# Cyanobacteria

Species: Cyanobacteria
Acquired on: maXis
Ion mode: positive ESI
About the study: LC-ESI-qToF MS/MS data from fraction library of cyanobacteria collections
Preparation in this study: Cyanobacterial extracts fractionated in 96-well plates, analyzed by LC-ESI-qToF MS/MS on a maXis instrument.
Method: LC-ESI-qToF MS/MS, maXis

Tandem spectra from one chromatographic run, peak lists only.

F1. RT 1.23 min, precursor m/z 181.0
98.0 7
101.0 100
102.0 12
107.5 8
114.0 7
114.9 7
124.0 8
125.0 7
132.5 8
132.9 7
135.0 8
135.5 7
137.5 8
140.0 7
142.0 15
144.0 10
145.0 29
145.0 7
146.5 7
154.0 7
163.0 7
181.0 25

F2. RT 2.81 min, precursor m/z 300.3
128.3 3
140.1 5
163.0 3
183.0 3
207.7 2
209.1 5
220.9 3
236.2 3
242.5 3
250.9 3
255.9 3
257.2 4
262.1 3
263.2 2
264.2 5
269.0 2
274.9 3
275.3 3
276.0 3
293.2 2
298.3 4
300.3 100

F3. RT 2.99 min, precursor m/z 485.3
143.2 23
169.1 21
196.0 22
210.1 21
227.2 24
232.9 21
265.1 26
288.0 21
330.1 21
342.7 26
350.9 21
398.9 23
407.1 21
413.3 91
414.3 22
438.8 22
448.3 30
454.2 27
466.3 38
467.3 29
470.3 76
485.3 100

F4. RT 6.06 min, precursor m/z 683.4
108.0 4
133.1 4
140.2 4
171.1 4
199.1 3
237.0 4
350.1 4
544.8 3
560.8 4
575.4 4
577.8 4
577.9 4
584.8 4
590.3 5
598.3 4
605.8 4
608.8 4
619.8 4
620.3 4
662.3 3
665.7 4
683.4 100

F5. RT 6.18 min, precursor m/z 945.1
447.1 89
448.1 23
449.1 51
450.1 13
451.1 8
483.0 100
484.0 22
485.0 89
486.0 22
487.0 25
488.0 4
489.0 4

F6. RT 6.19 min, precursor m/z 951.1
389.1 5
447.1 35
448.1 16
449.1 63
450.1 23
451.1 29
452.1 5
483.0 28
484.0 16
485.0 100
486.0 34
487.0 79
488.0 22
489.0 13

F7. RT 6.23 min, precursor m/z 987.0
188.1 6
202.1 6
309.0 7
353.1 11
389.1 33
390.1 8
400.0 9
402.0 7
403.0 11
415.1 16
416.1 9
417.1 14
425.1 8
437.0 7
487.0 77
488.0 19
489.0 100
490.0 12
491.0 40
492.0 14
525.0 12
527.0 12

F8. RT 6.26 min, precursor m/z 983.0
188.1 9
202.1 11
207.0 9
283.0 10
353.1 21
389.1 25
390.1 9
401.0 27
415.1 45
416.1 12
417.1 10
425.1 11
427.1 13
436.0 10
451.0 10
487.0 86
488.0 42
489.0 100
490.0 25
491.0 30
523.0 11
527.0 13

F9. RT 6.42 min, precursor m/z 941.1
447.1 83
448.1 15
449.1 31
450.1 5
483.0 100
484.0 18
485.0 55
486.0 6
487.0 5

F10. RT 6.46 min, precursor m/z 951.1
207.0 5
209.0 5
353.1 4
392.1 6
447.1 47
448.1 16
449.1 79
450.1 26
451.1 29
452.1 8
483.0 27
484.1 14
485.0 100
486.0 55
487.0 78
488.0 24
489.0 13
490.0 9

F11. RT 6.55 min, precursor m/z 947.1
219.1 6
241.1 6
389.1 9
390.1 4
391.1 6
427.1 4
447.1 83
448.1 25
449.1 79
450.1 15
451.1 16
452.1 7
483.0 80
484.0 35
485.0 100
486.0 16
487.0 30
488.0 9

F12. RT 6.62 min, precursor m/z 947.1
180.0 8
188.1 7
380.0 8
430.1 7
446.8 9
447.1 80
448.1 24
449.1 74
450.1 26
451.1 37
452.1 8
455.7 8
483.0 53
484.0 33
485.0 100
486.0 32
487.0 36
488.0 9
599.1 10
823.1 11
849.7 7
944.0 12

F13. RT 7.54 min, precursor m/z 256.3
55.9 4
77.5 3
99.4 4
102.1 3
112.0 3
158.9 4
163.0 3
177.1 3
184.0 4
187.0 4
191.9 4
195.9 3
202.8 4
209.9 4
211.7 3
212.4 4
212.9 4
213.9 5
214.4 4
215.0 4
238.1 4
256.3 100

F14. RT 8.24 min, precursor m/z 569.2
120.7 5
159.0 4
227.0 4
228.0 3
271.0 3
298.3 4
323.1 3
362.9 5
365.0 3
386.9 3
436.0 3
446.6 4
467.3 4
472.8 3
478.8 3
483.0 4
508.7 4
520.8 4
539.8 4
555.3 3
566.7 4
569.2 100

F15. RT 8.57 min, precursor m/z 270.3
120.5 5
129.0 5
133.0 5
159.0 6
191.2 5
198.0 8
226.9 5
231.9 6
234.0 7
235.7 8
237.1 6
237.2 8
244.0 5
251.2 5
256.3 6
270.3 100

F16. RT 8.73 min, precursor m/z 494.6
66.3 5
205.1 7
227.0 5
242.3 6
271.3 7
288.9 10
305.1 7
381.3 8
411.0 5
427.8 6
430.9 4
463.3 7
474.3 6
491.6 9
492.5 6
492.7 5
494.5 5
494.6 100

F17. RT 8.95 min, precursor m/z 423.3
114.9 8
139.3 8
159.0 9
187.7 6
220.9 4
288.9 11
296.2 7
336.2 7
359.2 6
374.1 7
376.8 6
378.3 6
393.0 6
394.8 8
423.0 6
423.3 100
423.4 7

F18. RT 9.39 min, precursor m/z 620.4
91.0 8
125.3 10
221.1 11
226.9 12
248.9 9
257.9 8
263.1 9
334.3 8
407.0 8
437.8 8
455.8 9
526.8 8
527.8 10
533.2 11
581.1 8
598.8 8
609.9 8
617.5 9
617.9 15
618.4 13
618.5 9
620.4 100

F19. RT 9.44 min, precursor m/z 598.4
184.9 4
203.1 5
226.9 4
235.1 5
295.9 4
314.2 5
315.2 4
362.9 4
363.9 4
380.3 5
419.8 4
469.8 4
498.9 5
528.4 5
531.9 5
587.4 5
595.4 12
595.9 12
596.4 4
598.3 4
598.3 5
598.4 100

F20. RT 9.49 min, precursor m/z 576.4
218.9 8
226.9 10
232.1 7
276.7 7
295.2 6
306.9 7
351.2 6
355.8 6
362.9 7
369.0 8
370.3 7
393.8 7
434.5 8
478.6 6
507.2 8
507.8 7
510.8 7
573.4 9
574.4 19
574.6 6
576.4 100
576.7 6

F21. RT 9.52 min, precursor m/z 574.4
133.1 58
139.1 46
140.1 48
221.1 47
227.0 47
243.2 57
285.9 43
288.9 47
306.9 48
331.2 45
375.8 44
378.2 49
439.6 43
456.3 47
460.4 52
536.5 51
540.5 45
548.9 45
565.4 63
572.3 46
574.4 100
574.5 47

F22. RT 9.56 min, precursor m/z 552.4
159.0 80
165.1 52
215.7 62
226.9 61
232.1 89
254.1 76
276.2 68
314.7 62
395.2 82
416.9 58
477.5 59
491.2 51
518.7 55
537.0 72
539.0 55
543.4 56
543.9 54
550.2 55
550.6 100
552.3 73
552.3 72
552.6 55

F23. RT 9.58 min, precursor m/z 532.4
135.1 7
165.1 6
227.0 8
235.9 7
263.1 6
286.1 6
298.7 7
330.8 6
428.9 8
438.1 6
441.8 6
447.9 6
455.3 8
463.0 6
465.9 6
481.2 7
490.8 6
520.2 6
529.5 6
529.9 10
530.4 6
532.4 100

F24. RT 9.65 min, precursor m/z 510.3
127.1 4
133.1 4
226.9 4
231.2 4
270.3 4
288.9 5
294.9 4
306.9 4
358.3 5
373.2 8
373.7 8
377.9 4
447.4 5
465.8 4
485.0 5
507.3 4
507.9 7
508.4 4
508.6 38
510.0 6
510.3 100
510.6 9

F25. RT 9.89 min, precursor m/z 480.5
172.1 8
228.2 20
235.1 7
256.3 10
277.2 11
289.2 6
325.6 8
329.2 9
367.6 7
413.3 7
441.3 11
447.1 7
462.1 8
475.1 8
477.3 7
477.8 7
480.5 100

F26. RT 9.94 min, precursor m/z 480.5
252.9 7
256.3 16
298.9 9
307.2 10
340.4 8
387.8 12
413.3 16
414.3 6
437.3 10
439.9 7
447.1 9
477.9 7
478.3 8
478.5 6
478.7 8
480.3 7
480.5 100

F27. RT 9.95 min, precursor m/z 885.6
227.0 12
320.9 7
340.9 8
388.8 6
410.5 19
413.3 33
414.3 9
415.3 6
415.3 6
453.4 8
456.8 7
494.6 21
495.3 100
496.3 35
498.4 6
531.7 10
749.8 7
754.7 7
775.8 6
864.9 7
885.6 13
885.6 9

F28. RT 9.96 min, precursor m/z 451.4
123.0 4
165.6 5
227.0 5
321.9 5
382.8 4
393.3 5
402.8 4
403.2 5
407.3 6
410.0 4
413.3 10
414.3 4
417.5 6
434.5 4
436.5 5
447.8 4
448.1 4
449.7 4
451.2 6
451.4 100
451.6 4

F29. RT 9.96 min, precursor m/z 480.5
72.8 6
172.2 5
228.2 6
256.3 14
257.3 5
284.3 6
288.9 6
293.3 6
298.2 6
338.9 6
349.4 6
373.7 6
413.3 6
419.3 6
474.4 8
480.4 5
480.5 100

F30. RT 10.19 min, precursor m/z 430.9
49.1 7
135.0 7
159.0 29
184.9 8
227.0 100
227.9 14
252.9 5
259.1 9
292.9 8
306.8 7
311.3 12
320.9 7
362.9 6
363.2 9
363.9 8
370.4 6
388.3 9
427.3 8
428.2 6
428.3 8
429.3 11
431.1 7

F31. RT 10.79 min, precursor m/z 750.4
159.0 15
227.0 27
244.0 19
260.1 8
295.9 9
310.9 11
363.9 9
378.9 9
426.3 8
430.9 10
456.8 8
481.3 8
498.9 10
693.4 14
705.4 8
709.4 100
710.4 73
711.4 26
712.4 23
746.8 23
747.8 13
748.7 8

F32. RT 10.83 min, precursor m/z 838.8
78.6 13
159.0 19
227.0 100
227.9 9
228.0 13
344.8 8
353.1 9
362.9 20
363.9 13
430.9 8
437.2 8
452.0 10
498.9 8
566.9 42
634.9 20
651.5 12
682.9 9
702.9 21
707.5 9
770.9 9
838.6 9
838.8 8

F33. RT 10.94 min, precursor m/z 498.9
126.9 5
130.3 5
159.0 18
165.0 7
184.9 11
198.1 6
199.1 5
227.0 100
252.9 5
269.0 5
294.9 8
296.9 5
320.9 9
362.9 19
388.8 7
430.9 9
431.1 6
431.8 5
495.6 11
496.3 6
496.6 13
497.3 6

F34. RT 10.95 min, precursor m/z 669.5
141.7 9
159.0 20
159.1 10
169.1 9
201.0 10
216.9 12
227.0 51
238.9 9
283.3 9
283.3 10
336.9 10
362.9 17
430.9 20
432.9 10
498.9 14
531.4 9
567.9 11
634.9 10
667.0 10
667.5 19
669.3 12
669.5 100

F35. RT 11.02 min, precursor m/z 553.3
129.1 8
252.9 7
254.3 9
254.8 7
284.2 8
297.4 8
352.9 8
353.0 10
441.2 12
466.5 9
497.0 9
497.3 100
498.3 28
499.3 9
509.4 10
550.6 14
550.7 8
551.1 8
551.4 7
551.6 14
553.4 8
553.6 7

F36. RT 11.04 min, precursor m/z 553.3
83.3 4
248.1 5
250.2 4
270.3 4
274.0 5
298.3 5
309.6 5
315.2 4
357.1 5
360.7 5
441.2 12
443.2 4
452.5 5
465.2 4
470.7 4
497.3 100
497.4 5
498.3 35
499.3 7
539.3 4
550.6 15
553.3 6

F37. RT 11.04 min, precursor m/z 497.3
69.7 6
106.0 8
120.8 7
159.0 26
162.9 7
227.0 88
228.0 14
238.3 12
254.3 7
256.3 6
264.1 6
294.9 9
320.9 7
329.0 6
362.9 8
372.2 7
388.3 7
415.1 8
430.9 10
494.6 100
495.6 40
497.3 10

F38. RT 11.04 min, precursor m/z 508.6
159.0 7
174.9 7
184.9 8
226.9 7
230.9 6
237.0 6
254.1 6
284.3 6
306.9 6
324.3 7
371.2 6
372.2 6
441.1 6
450.4 6
453.8 6
474.8 6
506.0 6
506.5 11
508.3 6
508.6 100
508.7 6
508.8 6

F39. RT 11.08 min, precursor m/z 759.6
107.0 4
159.0 6
217.9 3
227.0 12
264.9 3
352.8 3
423.2 4
488.9 4
522.6 5
535.3 5
536.3 5
556.9 5
626.9 3
630.9 3
642.0 4
647.4 15
648.5 10
649.4 4
756.6 5
757.0 4
757.6 3
759.6 100

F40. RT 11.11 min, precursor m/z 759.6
135.1 3
150.0 3
159.0 3
227.0 8
242.9 3
266.0 3
350.1 3
362.9 3
389.3 3
438.2 3
498.9 3
535.3 6
536.3 3
537.3 4
647.5 24
648.5 11
649.4 3
756.1 3
756.5 3
757.0 3
757.6 7
759.6 100

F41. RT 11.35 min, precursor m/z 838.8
90.5 10
159.0 15
183.1 9
201.0 8
227.0 100
243.9 8
252.9 8
282.3 8
294.9 13
362.9 31
430.9 10
432.9 8
498.9 21
549.5 8
566.9 21
634.9 14
635.9 8
672.9 8
673.8 10
702.9 18
770.9 9
838.7 16

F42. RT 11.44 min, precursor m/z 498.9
121.7 7
123.1 6
155.8 6
159.0 25
184.9 8
199.0 7
227.0 100
229.0 8
266.0 6
294.9 9
295.9 7
347.6 6
362.9 22
364.2 6
388.4 6
430.9 14
473.3 6
495.6 9
495.8 6
496.3 6
496.6 18
498.5 7

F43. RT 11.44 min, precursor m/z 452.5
132.1 5
144.9 5
168.1 5
182.0 5
187.0 5
190.1 6
226.9 5
246.0 5
325.0 5
385.2 3
386.2 5
387.2 5
408.0 6
417.9 6
426.3 6
445.2 5
449.3 6
449.4 5
450.2 6
452.3 5
452.5 100
452.8 5

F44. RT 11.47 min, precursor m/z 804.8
48.9 11
82.3 14
146.1 100
147.1 14
159.0 12
227.0 48
229.0 10
336.8 13
352.8 10
362.9 23
430.9 20
452.5 11
498.9 26
533.0 11
547.5 11
566.9 19
584.4 11
626.9 10
634.9 14
702.9 14
759.3 10
770.9 25

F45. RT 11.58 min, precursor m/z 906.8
84.6 11
109.4 10
159.0 39
227.0 100
227.6 8
228.0 8
242.9 10
261.1 9
268.0 9
292.9 10
294.9 8
362.9 32
396.4 8
423.1 9
430.9 13
498.9 13
567.9 8
634.9 24
702.9 22
770.8 8
838.8 13
839.8 10

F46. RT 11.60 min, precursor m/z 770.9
105.9 9
159.0 31
186.5 9
227.0 100
228.0 23
261.2 9
263.1 9
302.2 10
345.0 9
359.8 10
362.4 10
362.9 29
374.6 10
430.9 13
496.9 9
498.9 71
499.9 13
566.9 42
634.9 37
766.5 10
770.6 9
770.9 12

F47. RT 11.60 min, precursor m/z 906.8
57.9 11
159.0 19
174.9 8
227.0 100
229.0 8
235.1 8
250.1 10
311.3 8
336.9 9
362.9 44
404.9 15
430.9 10
515.2 14
565.3 9
620.4 8
634.9 15
636.9 8
652.5 9
702.9 17
770.8 15
835.1 8
840.1 9

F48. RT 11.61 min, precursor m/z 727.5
159.0 5
227.0 21
252.9 6
302.2 5
352.9 5
394.9 6
430.9 8
441.6 5
510.8 7
551.1 6
581.5 5
611.1 6
685.4 100
686.4 44
687.4 14
687.6 5
687.7 5
723.6 5
724.8 6
725.6 6
727.5 20
727.9 5

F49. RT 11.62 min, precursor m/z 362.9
47.7 8
50.2 9
63.7 8
94.3 9
118.6 7
121.6 9
127.4 8
141.1 7
141.5 8
159.0 88
168.0 9
227.0 100
228.0 14
244.1 7
253.7 7
263.1 7
305.2 8
323.0 7
361.2 10
361.2 8
361.2 13
363.2 9

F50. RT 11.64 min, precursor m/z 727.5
88.6 7
226.9 19
228.0 7
294.0 8
320.9 7
321.9 7
352.9 7
388.9 10
409.2 7
411.5 7
430.9 8
455.0 7
590.9 11
626.5 8
642.9 8
683.0 8
685.4 100
686.4 46
687.4 18
724.7 8
727.5 53
727.6 8

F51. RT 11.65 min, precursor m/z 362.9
93.7 6
102.6 10
148.1 8
157.3 6
159.0 66
160.0 7
205.1 6
226.5 6
226.7 6
226.9 6
226.9 100
228.0 11
229.0 6
290.2 6
339.9 4
360.2 5
360.3 7
361.2 5
361.2 13
363.2 7
363.2 8
363.2 9

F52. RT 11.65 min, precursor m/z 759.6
108.0 6
216.9 10
227.0 23
242.9 6
256.3 8
266.6 6
269.0 6
289.1 6
298.0 6
305.2 9
362.9 10
424.2 7
430.9 11
526.9 7
535.3 14
556.8 8
647.4 35
648.5 19
664.5 6
727.5 9
759.6 100
759.8 10

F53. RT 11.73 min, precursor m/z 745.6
195.1 5
226.9 20
233.9 7
235.1 7
236.1 7
362.9 9
429.2 5
474.9 5
477.3 5
519.4 6
532.8 6
655.3 6
679.4 7
688.5 6
709.4 100
709.7 6
709.9 7
710.4 13
742.8 6
744.0 5
745.5 11
745.6 22

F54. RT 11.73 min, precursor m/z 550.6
89.0 9
228.9 9
256.3 11
296.3 9
320.3 7
334.9 10
336.3 8
384.0 8
422.1 8
480.5 8
508.5 100
509.5 33
520.6 8
535.6 8
547.5 8
547.6 8
547.9 8
548.3 9
548.6 8
548.8 9
550.6 16
550.6 39

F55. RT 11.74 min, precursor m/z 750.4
226.9 5
362.9 4
693.3 5
695.3 5
709.4 100
710.4 52
711.4 50
712.4 20
746.8 4

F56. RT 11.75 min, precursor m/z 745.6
159.0 6
200.9 6
227.0 17
235.1 6
362.9 9
446.9 5
521.3 7
633.4 7
653.3 5
693.3 6
709.4 100
710.4 11
745.6 19
745.8 4

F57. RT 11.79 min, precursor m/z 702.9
159.0 30
206.2 9
227.0 73
289.1 16
294.9 11
309.1 9
345.2 59
346.2 9
348.1 12
361.1 20
362.1 10
362.9 18
393.7 8
401.2 11
430.9 100
431.9 8
457.3 9
498.9 31
566.9 19
634.9 11
669.5 12
696.9 8

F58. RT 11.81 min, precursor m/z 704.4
147.1 29
159.0 59
227.0 81
228.0 12
247.1 8
289.1 48
290.1 9
305.1 10
323.1 13
345.2 40
346.2 14
361.1 16
362.9 23
363.1 11
401.2 17
430.9 55
431.9 10
498.9 13
499.9 9
566.9 17
663.4 10
704.4 100

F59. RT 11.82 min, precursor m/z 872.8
159.0 10
227.0 100
294.9 10
361.1 11
362.9 15
363.9 10
421.4 11
430.9 39
437.2 12
455.3 9
474.9 10
566.9 20
568.9 10
634.9 20
702.8 20
702.9 15
735.7 10
755.8 11
829.8 11
830.3 11
834.3 12
872.6 11

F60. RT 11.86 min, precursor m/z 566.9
146.4 8
159.0 30
227.0 100
227.9 6
229.1 6
283.3 6
294.1 8
294.9 31
330.3 7
362.9 70
364.0 6
402.5 6
430.9 27
431.0 8
431.9 7
520.6 12
532.4 8
543.4 6
548.6 7
563.4 8
564.6 10
566.6 9

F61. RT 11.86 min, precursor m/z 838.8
135.1 7
159.0 32
161.5 8
227.0 100
294.9 10
300.2 7
347.1 6
362.9 12
430.6 7
430.9 30
431.9 8
498.9 9
499.9 13
566.9 22
611.5 7
634.9 22
635.9 10
702.9 16
742.5 7
782.5 7
801.3 7
838.7 8

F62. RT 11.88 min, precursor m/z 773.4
65.6 8
73.4 8
147.1 12
159.0 27
227.0 71
270.3 8
345.2 16
361.0 11
362.9 22
363.9 9
373.0 8
417.0 27
418.0 10
430.9 29
473.1 40
474.1 11
498.9 28
566.9 20
634.9 10
770.9 11
773.4 100
773.6 8

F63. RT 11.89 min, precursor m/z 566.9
61.4 9
151.1 10
159.0 65
183.3 9
184.9 10
227.0 100
283.2 9
293.4 10
294.9 13
296.3 10
362.9 67
430.9 46
431.0 10
431.9 26
478.5 9
520.6 11
521.6 10
564.4 9
564.5 10
564.6 10
564.6 12
566.6 19
